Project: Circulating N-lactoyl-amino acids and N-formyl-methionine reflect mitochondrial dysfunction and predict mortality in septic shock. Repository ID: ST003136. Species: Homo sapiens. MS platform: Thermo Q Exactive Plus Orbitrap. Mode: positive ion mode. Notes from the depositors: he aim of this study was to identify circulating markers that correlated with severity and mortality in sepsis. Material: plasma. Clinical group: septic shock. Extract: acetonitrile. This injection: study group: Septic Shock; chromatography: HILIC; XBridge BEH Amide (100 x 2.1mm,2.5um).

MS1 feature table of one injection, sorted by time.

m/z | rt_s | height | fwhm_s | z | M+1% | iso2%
254.160 | 263 | 1.4e6 | 5 | - | - | -
191.091 | 263 | 1.3e6 | 5 | - | - | -
242.100 | 263 | 1.1e6 | 5 | - | - | -
503.114 | 263 | 9.5e5 | 12 | 1 | 23 | 9
247.106 | 263 | 9.2e5 | 7 | - | - | -
124.076 | 263 | 8.5e5 | 13 | - | - | -
247.058 | 263 | 6.4e5 | 4 | - | - | -
103.039 | 263 | 6.1e5 | 8 | - | - | -
491.209 | 263 | 4.5e5 | 6 | - | - | -
87.044 | 263 | 4.1e5 | 6 | - | - | -
305.044 | 263 | 3.8e5 | 5 | - | - | -
344.137 | 263 | 3.3e5 | 7 | - | - | -
377.192 | 263 | 3.1e5 | 6 | - | - | -
632.400 | 263 | 3.0e5 | 6 | 1 | 50 | -
528.280 | 263 | 2.4e5 | 5 | - | - | -
403.189 | 263 | 2.3e5 | 12 | - | - | -
637.355 | 263 | 2.0e5 | 5 | - | - | -
385.310 | 263 | 1.9e5 | 5 | - | - | -
615.373 | 263 | 1.8e5 | 7 | - | - | -
411.089 | 263 | 1.8e5 | 11 | - | - | -
89.060 | 263 | 1.7e5 | 9 | - | - | -
403.320 | 263 | 1.7e5 | 5 | - | - | -
441.150 | 263 | 1.6e5 | 9 | - | - | -
159.149 | 263 | 1.3e5 | 8 | - | - | -
305.087 | 264 | 2.1e6 | 5 | - | - | -
327.068 | 264 | 1.7e6 | 6 | - | - | -
361.246 | 264 | 1.1e6 | 8 | 2 | 40 | -
380.095 | 264 | 8.2e5 | 5 | - | - | -
489.208 | 264 | 5.6e5 | 7 | - | - | -
436.181 | 264 | 5.6e5 | 5 | - | - | -
129.055 | 264 | 5.5e5 | 6 | - | - | -
200.092 | 264 | 5.3e5 | 11 | - | - | -
182.079 | 264 | 5.1e5 | 5 | - | - | -
284.064 | 264 | 4.7e5 | 7 | - | - | -
140.038 | 264 | 4.4e5 | 6 | - | - | -
240.084 | 264 | 3.7e5 | 7 | - | - | -
448.218 | 264 | 3.3e5 | 5 | - | - | -
135.044 | 264 | 3.3e5 | 7 | - | - | -
218.102 | 264 | 3.0e5 | 6 | - | - | -
223.169 | 264 | 2.9e5 | 5 | - | - | -
274.165 | 264 | 2.9e5 | 6 | - | - | -
223.100 | 264 | 2.7e5 | 6 | - | - | -
375.139 | 264 | 2.7e5 | 5 | - | - | -
721.484 | 264 | 2.4e5 | 7 | 1 | 31 | -
86.093 | 264 | 2.3e5 | 7 | - | - | -
134.118 | 264 | 2.0e5 | 15 | - | - | -
543.280 | 264 | 2.0e5 | 8 | - | - | -
243.134 | 264 | 1.8e5 | 8 | - | - | -
237.148 | 264 | 1.7e5 | 7 | - | - | -
278.106 | 264 | 1.6e5 | 11 | - | - | -
277.090 | 264 | 1.6e5 | 6 | - | - | -
350.082 | 264 | 1.5e5 | 6 | - | - | -
746.468 | 264 | 1.3e5 | 6 | - | - | -
330.118 | 264 | 1.3e5 | 7 | - | - | -
172.083 | 265 | 1.6e6 | 7 | - | - | -
291.191 | 265 | 6.6e5 | 5 | - | - | -
194.065 | 265 | 4.8e5 | 7 | - | - | -
269.149 | 265 | 4.4e5 | 7 | - | - | -
275.160 | 265 | 2.8e5 | 5 | - | - | -
349.197 | 265 | 2.2e5 | 4 | - | - | -
165.014 | 265 | 1.9e5 | 6 | - | - | -
348.238 | 267 | 2.4e6 | 7 | 1 | 18 | -
254.084 | 267 | 1.3e6 | 6 | - | - | -
421.200 | 267 | 1.2e6 | 5 | - | - | -
72.081 | 267 | 1.0e6 | 9 | - | - | -
275.124 | 267 | 7.8e5 | 7 | - | - | -
197.078 | 267 | 4.2e5 | 5 | - | - | -
330.158 | 267 | 4.1e5 | 5 | - | - | -
203.139 | 267 | 3.0e5 | 6 | - | - | -
479.242 | 267 | 2.9e5 | 6 | - | - | -
176.066 | 267 | 2.8e5 | 6 | - | - | -
412.145 | 267 | 2.6e5 | 5 | - | - | -
122.064 | 267 | 2.5e5 | 9 | - | - | -
216.098 | 267 | 2.5e5 | 9 | - | - | -
181.072 | 267 | 2.2e5 | 6 | - | - | -
237.019 | 267 | 2.1e5 | 5 | - | - | -
210.039 | 267 | 1.8e5 | 5 | - | - | -
181.053 | 267 | 1.5e5 | 5 | - | - | -
337.175 | 267 | 1.5e5 | 13 | - | - | -
99.044 | 267 | 1.4e5 | 6 | - | - | -
215.103 | 268 | 2.3e6 | 5 | 1 | 10 | -
188.128 | 268 | 2.3e6 | 6 | 1 | 9 | -
130.086 | 268 | 2.3e6 | 8 | 1 | 6 | -
114.055 | 268 | 2.2e6 | 15 | - | - | -
221.092 | 268 | 2.1e6 | 8 | - | - | -
140.071 | 268 | 1.9e6 | 5 | - | - | -
88.076 | 268 | 1.0e6 | 13 | - | - | -
156.066 | 268 | 9.8e5 | 5 | - | - | -
312.087 | 268 | 7.9e5 | 6 | - | - | -
261.145 | 268 | 7.9e5 | 5 | - | - | -
180.063 | 268 | 7.6e5 | 5 | - | - | -
98.060 | 268 | 7.2e5 | 6 | - | - | -
203.081 | 268 | 7.1e5 | 7 | - | - | -
176.092 | 268 | 5.4e5 | 6 | - | - | -
305.171 | 268 | 5.2e5 | 5 | - | - | -
174.076 | 268 | 4.9e5 | 5 | - | - | -
194.079 | 268 | 3.7e5 | 6 | - | - | -
148.097 | 268 | 3.4e5 | 6 | - | - | -
195.069 | 268 | 3.1e5 | 9 | - | - | -
175.087 | 268 | 2.7e5 | 7 | - | - | -
522.219 | 268 | 2.7e5 | 5 | - | - | -
315.191 | 268 | 2.7e5 | 6 | - | - | -
231.134 | 268 | 2.5e5 | 5 | - | - | -
202.108 | 268 | 2.4e5 | 14 | - | - | -
257.113 | 268 | 2.3e5 | 6 | - | - | -
228.098 | 268 | 2.1e5 | 7 | - | - | -
259.129 | 268 | 2.0e5 | 9 | - | - | -
217.068 | 268 | 1.7e5 | 9 | - | - | -
297.106 | 268 | 1.6e5 | 5 | - | - | -
507.147 | 268 | 1.5e5 | 7 | - | - | -
141.066 | 268 | 1.4e5 | 12 | - | - | -
324.080 | 268 | 1.4e5 | 5 | - | - | -
160.133 | 268 | 1.3e5 | 7 | - | - | -
115.075 | 268 | 1.3e5 | 6 | - | - | -
186.113 | 269 | 2.3e6 | 5 | 1 | 9 | -
157.072 | 269 | 1.6e6 | 5 | - | - | -
162.113 | 269 | 1.0e6 | 6 | - | - | -
222.097 | 269 | 1.0e6 | 9 | - | - | -
84.081 | 269 | 9.1e5 | 7 | - | - | -
122.081 | 269 | 8.9e5 | 13 | - | - | -
186.076 | 269 | 7.4e5 | 11 | 1 | 9 | -
144.066 | 269 | 6.6e5 | 13 | - | - | -
138.055 | 269 | 5.9e5 | 11 | - | - | -
353.192 | 269 | 5.4e5 | 7 | 1 | 17 | -
171.113 | 269 | 4.4e5 | 6 | - | - | -
234.043 | 269 | 4.4e5 | 6 | - | - | -
448.181 | 269 | 4.1e5 | 5 | - | - | -
257.186 | 269 | 3.6e5 | 6 | - | - | -
346.222 | 269 | 3.5e5 | 8 | 1 | 26 | -
355.042 | 269 | 3.4e5 | 6 | - | - | -
170.081 | 269 | 3.2e5 | 8 | - | - | -
326.079 | 269 | 3.2e5 | 8 | - | - | -
240.123 | 269 | 3.1e5 | 7 | - | - | -
126.055 | 269 | 3.0e5 | 11 | - | - | -
196.058 | 269 | 2.9e5 | 8 | - | - | -
116.071 | 269 | 2.4e5 | 11 | - | - | -
283.127 | 269 | 2.3e5 | 6 | - | - | -
246.145 | 269 | 2.0e5 | 7 | - | - | -
361.051 | 269 | 1.9e5 | 6 | - | - | -
153.041 | 269 | 1.8e5 | 6 | - | - | -
361.149 | 269 | 1.6e5 | 13 | - | - | -
127.039 | 269 | 1.6e5 | 9 | - | - | -
179.054 | 269 | 1.5e5 | 6 | - | - | -
241.105 | 269 | 1.4e5 | 6 | - | - | -
383.131 | 269 | 1.4e5 | 7 | - | - | -
109.028 | 269 | 1.3e5 | 6 | - | - | -
204.087 | 270 | 1.9e6 | 9 | 1 | 8 | -
334.113 | 270 | 1.2e6 | 8 | - | - | -
394.080 | 270 | 7.6e5 | 6 | - | - | -
175.058 | 270 | 6.7e5 | 6 | - | - | -
199.058 | 270 | 5.5e5 | 4 | - | - | -
416.062 | 270 | 5.1e5 | 6 | - | - | -
152.071 | 270 | 4.9e5 | 12 | - | - | -
120.066 | 270 | 4.5e5 | 5 | - | - | -
242.113 | 270 | 3.5e5 | 7 | - | - | -
206.040 | 270 | 2.9e5 | 6 | - | - | -
141.055 | 270 | 2.8e5 | 8 | - | - | -
104.992 | 270 | 2.3e5 | 19 | - | - | -
218.048 | 270 | 2.3e5 | 7 | - | - | -
189.087 | 270 | 2.0e5 | 5 | - | - | -
76.039 | 270 | 1.7e5 | 5 | - | - | -
295.086 | 270 | 1.5e5 | 5 | - | - | -
434.165 | 270 | 1.4e5 | 5 | - | - | -
300.108 | 270 | 1.4e5 | 8 | - | - | -
128.071 | 271 | 2.2e6 | 6 | - | - | -
277.176 | 271 | 1.4e6 | 5 | - | - | -
165.076 | 271 | 9.6e5 | 6 | - | - | -
230.139 | 271 | 8.4e5 | 6 | - | - | -
182.102 | 271 | 8.4e5 | 6 | - | - | -
198.087 | 271 | 6.3e5 | 6 | - | - | -
306.002 | 271 | 5.2e5 | 6 | - | - | -
335.111 | 271 | 5.2e5 | 5 | - | - | -
260.053 | 271 | 5.1e5 | 7 | - | - | -
284.020 | 271 | 4.5e5 | 5 | - | - | -
104.102 | 271 | 4.0e5 | 6 | - | - | -
182.082 | 271 | 3.9e5 | 8 | - | - | -
245.113 | 271 | 3.5e5 | 7 | - | - | -
277.085 | 271 | 3.4e5 | 6 | - | - | -
415.114 | 271 | 2.9e5 | 5 | - | - | -
267.095 | 271 | 2.7e5 | 6 | - | - | -
104.101 | 271 | 2.6e5 | 9 | - | - | -
119.070 | 271 | 2.4e5 | 5 | - | - | -
241.118 | 271 | 2.4e5 | 9 | - | - | -
159.065 | 271 | 2.3e5 | 5 | - | - | -
296.170 | 271 | 2.1e5 | 7 | - | - | -
87.057 | 271 | 2.1e5 | 6 | - | - | -
225.084 | 271 | 1.9e5 | 5 | - | - | -
545.051 | 271 | 1.9e5 | 5 | - | - | -
191.139 | 271 | 1.8e5 | 5 | - | - | -
127.087 | 271 | 1.8e5 | 6 | - | - | -
359.108 | 271 | 1.6e5 | 7 | - | - | -
216.033 | 271 | 1.6e5 | 7 | - | - | -
147.065 | 271 | 1.6e5 | 5 | - | - | -
413.105 | 272 | 1.7e6 | 8 | - | - | -
104.111 | 272 | 1.5e6 | 8 | - | - | -
158.118 | 272 | 1.5e6 | 6 | 1 | 8 | -
283.140 | 272 | 8.6e5 | 5 | - | - | -
132.066 | 272 | 7.0e5 | 6 | - | - | -
295.132 | 272 | 5.7e5 | 5 | - | - | -
184.037 | 272 | 5.6e5 | 5 | - | - | -
148.043 | 272 | 5.2e5 | 6 | - | - | -
106.111 | 272 | 4.6e5 | 7 | - | - | -
215.064 | 272 | 4.2e5 | 5 | - | - | -
433.071 | 272 | 3.8e5 | 5 | - | - | -
252.109 | 272 | 3.3e5 | 5 | - | - | -
154.048 | 272 | 2.3e5 | 6 | - | - | -
102.037 | 272 | 1.9e5 | 5 | - | - | -
384.267 | 272 | 1.5e5 | 6 | - | - | -
151.055 | 272 | 1.4e5 | 5 | - | - | -
217.051 | 272 | 1.4e5 | 5 | - | - | -
203.103 | 272 | 1.3e5 | 6 | - | - | -
194.102 | 272 | 1.3e5 | 5 | - | - | -
224.113 | 274 | 2.1e6 | 6 | 1 | 9 | -
157.061 | 274 | 9.5e5 | 5 | - | - | -
178.090 | 274 | 9.4e5 | 5 | - | - | -
102.055 | 274 | 8.8e5 | 7 | - | - | -
161.063 | 274 | 7.5e5 | 5 | - | - | -
408.150 | 274 | 5.8e5 | 18 | - | - | -
116.107 | 274 | 5.7e5 | 8 | - | - | -
85.028 | 274 | 3.9e5 | 6 | - | - | -
217.118 | 274 | 3.8e5 | 6 | - | - | -
151.058 | 274 | 3.1e5 | 8 | - | - | -
87.026 | 274 | 2.9e5 | 6 | - | - | -
148.114 | 274 | 2.5e5 | 8 | - | - | -
540.175 | 274 | 2.0e5 | 5 | - | - | -
189.123 | 274 | 2.0e5 | 9 | - | - | -
252.090 | 274 | 1.9e5 | 5 | - | - | -
140.082 | 274 | 1.9e5 | 7 | - | - | -
206.102 | 274 | 1.8e5 | 7 | - | - | -
103.530 | 274 | 1.3e5 | 5 | - | - | -
113.060 | 274 | 1.3e5 | 8 | - | - | -
742.163 | 275 | 1.0e6 | 5 | - | - | -
329.080 | 275 | 4.8e5 | 4 | - | - | -
764.144 | 275 | 4.0e5 | 5 | - | - | -
264.034 | 275 | 2.2e5 | 8 | - | - | -
514.265 | 275 | 1.4e5 | 6 | - | - | -
374.035 | 276 | 1.8e6 | 13 | 1 | 13 | 10
344.207 | 276 | 5.9e5 | 11 | 1 | 18 | -
254.150 | 276 | 4.3e5 | 5 | - | - | -
519.088 | 276 | 4.2e5 | 6 | - | - | -
433.999 | 276 | 1.9e5 | 12 | - | - | -
329.171 | 276 | 1.7e5 | 7 | - | - | -
285.181 | 277 | 2.3e6 | 5 | 1 | 16 | -
126.012 | 277 | 1.0e6 | 6 | - | - | -
324.058 | 277 | 1.0e6 | 6 | - | - | -
876.167 | 277 | 9.9e5 | 5 | - | - | -
258.024 | 277 | 8.1e5 | 6 | - | - | -
156.023 | 277 | 6.8e5 | 7 | - | - | -
167.027 | 277 | 6.8e5 | 6 | - | - | -
191.150 | 277 | 4.9e5 | 6 | - | - | -
898.150 | 277 | 4.4e5 | 6 | 1 | 43 | 27
184.528 | 277 | 4.2e5 | 7 | - | - | -
368.048 | 277 | 4.0e5 | 7 | - | - | -
86.095 | 277 | 3.9e5 | 5 | - | - | -
352.053 | 277 | 3.9e5 | 6 | - | - | -
120.281 | 277 | 3.7e5 | 6 | - | - | -
491.115 | 277 | 3.6e5 | 5 | - | - | -
85.088 | 277 | 3.5e5 | 7 | - | - | -
832.177 | 277 | 3.2e5 | 5 | - | - | -
243.066 | 277 | 3.1e5 | 6 | - | - | -
878.166 | 277 | 3.0e5 | 5 | - | - | -
972.248 | 277 | 2.9e5 | 5 | 2 | 106 | -
112.021 | 277 | 2.8e5 | 6 | - | - | -
563.352 | 277 | 2.7e5 | 7 | - | - | -
485.123 | 277 | 2.7e5 | 8 | - | - | -
139.033 | 277 | 2.6e5 | 6 | - | - | -
390.009 | 277 | 2.5e5 | 13 | - | - | -
211.028 | 277 | 2.2e5 | 5 | - | - | -
140.999 | 277 | 2.2e5 | 6 | - | - | -
182.025 | 277 | 2.1e5 | 6 | - | - | -
503.615 | 277 | 2.0e5 | 11 | - | - | -
391.284 | 277 | 1.8e5 | 43 | - | - | -
282.179 | 277 | 1.8e5 | 8 | - | - | -
463.122 | 277 | 1.7e5 | 5 | - | - | -
481.490 | 277 | 1.7e5 | 6 | - | - | -
197.092 | 277 | 1.4e5 | 7 | - | - | -
277.045 | 277 | 1.4e5 | 5 | - | - | -
97.011 | 277 | 1.2e5 | 8 | - | - | -
361.070 | 278 | 1.0e6 | 7 | 1 | 17 | -
224.116 | 278 | 9.8e5 | 4 | - | - | -
84.081 | 278 | 8.1e5 | 7 | - | - | -
624.226 | 278 | 7.7e5 | 5 | - | - | -
732.186 | 278 | 5.9e5 | 8 | 2 | 97 | -
227.005 | 278 | 4.6e5 | 9 | - | - | -
203.176 | 278 | 4.1e5 | 5 | - | - | -
983.239 | 278 | 3.5e5 | 6 | 1 | 65 | -
338.236 | 278 | 3.1e5 | 6 | - | - | -
198.525 | 278 | 2.7e5 | 6 | - | - | -
273.121 | 278 | 2.6e5 | 5 | - | - | -
841.194 | 278 | 2.5e5 | 7 | - | - | -
117.390 | 278 | 2.0e5 | 7 | - | - | -
144.111 | 278 | 1.6e5 | 11 | - | - | -
277.021 | 278 | 1.5e5 | 7 | - | - | -
74.060 | 278 | 1.4e5 | 52 | - | - | -
233.558 | 278 | 1.3e5 | 5 | - | - | -
463.806 | 278 | 1.3e5 | 6 | - | - | -
283.163 | 280 | 2.3e6 | 5 | - | - | -
125.004 | 280 | 9.7e5 | 11 | - | - | -
260.149 | 280 | 8.9e5 | 6 | - | - | -
292.150 | 280 | 6.8e5 | 6 | - | - | -
156.042 | 280 | 5.3e5 | 7 | - | - | -
328.139 | 280 | 4.7e5 | 7 | - | - | -
246.133 | 280 | 3.4e5 | 6 | - | - | -
309.178 | 280 | 3.0e5 | 5 | - | - | -
156.011 | 280 | 2.9e5 | 8 | - | - | -
183.033 | 280 | 2.9e5 | 8 | - | - | -
502.191 | 280 | 2.6e5 | 9 | - | - | -
334.159 | 280 | 2.5e5 | 7 | - | - | -
136.022 | 280 | 2.1e5 | 22 | - | - | -
513.214 | 280 | 1.7e5 | 5 | - | - | -
217.166 | 280 | 1.6e5 | 7 | - | - | -
166.084 | 281 | 1.6e6 | 7 | - | - | -
130.086 | 281 | 1.4e6 | 6 | - | - | -
281.198 | 281 | 1.3e6 | 7 | 2 | 31 | -
562.322 | 281 | 4.3e5 | 6 | - | - | -
212.092 | 281 | 3.3e5 | 7 | - | - | -
141.102 | 281 | 2.8e5 | 6 | - | - | -
561.390 | 281 | 2.7e5 | 7 | - | - | -
743.678 | 281 | 2.7e5 | 8 | 2 | 91 | -
182.058 | 281 | 2.5e5 | 6 | - | - | -
318.166 | 281 | 1.5e5 | 6 | - | - | -
275.069 | 281 | 1.5e5 | 12 | - | - | -
129.102 | 282 | 1.5e6 | 6 | - | - | -
118.044 | 282 | 4.5e5 | 7 | - | - | -
118.101 | 282 | 4.0e5 | 5 | - | - | -
118.130 | 282 | 3.3e5 | 7 | - | - | -
162.112 | 283 | 7.6e5 | 7 | - | - | -
418.025 | 283 | 6.7e5 | 13 | 1 | 18 | -
119.084 | 283 | 6.2e5 | 8 | - | - | -
227.103 | 283 | 4.9e5 | 7 | - | - | -
166.107 | 283 | 3.6e5 | 5 | - | - | -
144.091 | 283 | 1.9e5 | 7 | - | - | -
144.084 | 283 | 1.5e5 | 6 | - | - | -
98.096 | 284 | 2.0e6 | 7 | 1 | 7 | -
177.135 | 284 | 1.3e6 | 8 | - | - | -
134.117 | 284 | 1.2e6 | 5 | 1 | 15 | -
326.087 | 284 | 1.2e6 | 11 | - | - | -
413.105 | 284 | 4.1e5 | 8 | - | - | -
113.023 | 284 | 3.6e5 | 6 | - | - | -
203.150 | 284 | 3.6e5 | 9 | - | - | -
419.622 | 284 | 3.3e5 | 7 | 2 | 47 | -
178.086 | 284 | 3.1e5 | 6 | - | - | -
306.082 | 284 | 1.9e5 | 5 | - | - | -
558.290 | 284 | 1.8e5 | 5 | - | - | -
194.103 | 284 | 1.3e5 | 12 | - | - | -
172.083 | 285 | 2.4e6 | 6 | - | - | -
132.044 | 285 | 1.8e6 | 7 | 1 | 14 | -
148.133 | 285 | 9.2e5 | 8 | - | - | -
175.108 | 285 | 7.3e5 | 8 | - | - | -
329.080 | 285 | 6.6e5 | 9 | 1 | 20 | -
258.109 | 285 | 5.4e5 | 5 | - | - | -
358.113 | 285 | 4.4e5 | 6 | - | - | -
311.037 | 285 | 4.3e5 | 7 | - | - | -
104.112 | 285 | 4.2e5 | 11 | - | - | -
126.066 | 285 | 3.8e5 | 5 | - | - | -
200.038 | 285 | 3.8e5 | 8 | - | - | -
140.016 | 285 | 3.6e5 | 9 | - | - | -
233.063 | 285 | 3.4e5 | 7 | - | - | -
271.075 | 285 | 3.2e5 | 8 | - | - | -
411.049 | 285 | 2.3e5 | 6 | - | - | -
470.130 | 285 | 1.8e5 | 5 | - | - | -
347.222 | 285 | 1.7e5 | 6 | - | - | -
274.165 | 285 | 1.5e5 | 9 | - | - | -
226.045 | 285 | 1.3e5 | 6 | - | - | -
103.530 | 285 | 1.3e5 | 7 | - | - | -
179.005 | 287 | 2.3e6 | 6 | - | - | -
396.069 | 287 | 1.7e6 | 6 | 1 | 18 | -
91.054 | 287 | 1.7e6 | 7 | 1 | 7 | 7
104.111 | 287 | 1.4e6 | 7 | - | - | -
351.062 | 287 | 1.1e6 | 7 | 1 | 17 | -
104.103 | 287 | 1.0e6 | 5 | - | - | -
95.049 | 287 | 9.9e5 | 6 | - | - | -
510.154 | 287 | 9.0e5 | 5 | 1 | 25 | -
416.166 | 287 | 7.3e5 | 7 | - | - | -
118.065 | 287 | 6.2e5 | 6 | - | - | -
256.129 | 287 | 5.4e5 | 6 | - | - | -
183.079 | 287 | 4.2e5 | 6 | - | - | -
705.175 | 287 | 4.0e5 | 6 | - | - | -
277.085 | 287 | 3.9e5 | 5 | - | - | -
367.036 | 287 | 3.1e5 | 6 | - | - | -
105.113 | 287 | 3.0e5 | 12 | - | - | -
251.196 | 287 | 3.0e5 | 6 | - | - | -
402.077 | 287 | 3.0e5 | 6 | - | - | -
237.087 | 287 | 2.6e5 | 7 | - | - | -
223.100 | 287 | 2.6e5 | 8 | - | - | -
370.051 | 287 | 2.5e5 | 6 | - | - | -
108.044 | 287 | 2.1e5 | 7 | - | - | -
104.113 | 287 | 2.1e5 | 6 | - | - | -
206.102 | 287 | 2.0e5 | 13 | - | - | -
277.212 | 287 | 1.9e5 | 4 | - | - | -
368.098 | 287 | 1.9e5 | 6 | - | - | -
376.106 | 287 | 1.8e5 | 5 | - | - | -
142.086 | 287 | 1.7e5 | 9 | - | - | -
293.057 | 287 | 1.7e5 | 6 | - | - | -
438.234 | 287 | 1.6e5 | 5 | - | - | -
299.067 | 287 | 1.6e5 | 7 | - | - | -
283.059 | 287 | 1.5e5 | 12 | - | - | -
133.061 | 287 | 1.3e5 | 14 | - | - | -
403.171 | 287 | 1.3e5 | 9 | - | - | -
507.161 | 288 | 1.9e6 | 6 | 1 | 25 | -
